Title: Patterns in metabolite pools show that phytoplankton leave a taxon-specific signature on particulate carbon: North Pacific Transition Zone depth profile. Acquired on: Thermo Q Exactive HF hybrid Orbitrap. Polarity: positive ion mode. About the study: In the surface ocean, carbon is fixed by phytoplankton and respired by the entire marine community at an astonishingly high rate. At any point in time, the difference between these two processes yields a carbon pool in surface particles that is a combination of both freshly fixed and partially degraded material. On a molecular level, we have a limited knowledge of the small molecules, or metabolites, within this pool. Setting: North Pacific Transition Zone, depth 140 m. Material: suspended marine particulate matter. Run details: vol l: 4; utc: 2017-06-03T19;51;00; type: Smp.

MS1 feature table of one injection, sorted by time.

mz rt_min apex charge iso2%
74.033 21.44 4.5e4 - -
123.393 21.44 4.3e4 - -
456.958 21.46 4.0e4 - -
163.098 21.46 3.9e4 - -
194.059 21.47 1.4e5 - -
647.884 21.47 8.6e4 - -
628.909 21.47 5.5e4 - -
209.026 21.47 5.3e4 - -
455.961 21.47 3.8e4 - -
316.995 21.49 5.6e4 - -
734.853 21.49 3.3e4 - -
273.996 21.50 3.4e4 - -
95.049 21.52 7.4e4 - -
123.112 21.52 3.8e4 - -
313.143 21.52 3.5e4 - -
330.965 21.52 3.4e4 - -
164.178 21.52 3.4e4 - -
65.012 21.53 4.1e4 - -
500.949 21.55 7.5e4 - -
84.912 21.55 4.3e4 - -
225.037 21.55 3.9e4 - -
482.938 21.55 3.8e4 - -
415.981 21.56 8.0e4 - -
399.969 21.56 3.9e4 - -
817.822 21.56 3.8e4 1 -
126.077 21.56 3.7e4 - -
216.005 21.56 3.3e4 - -
713.878 21.56 3.3e4 - -
243.016 21.58 7.8e4 - -
249.185 21.58 3.5e4 - -
72.045 21.58 3.4e4 - -
649.882 21.59 7.8e4 - -
710.879 21.59 3.8e4 - -
113.060 21.59 3.4e4 - -
115.059 21.61 6.6e4 - -
354.939 21.61 4.5e4 - -
711.880 21.61 3.8e4 - -
230.140 21.61 3.3e4 - -
201.044 21.62 4.4e4 - -
155.107 21.62 3.7e4 - -
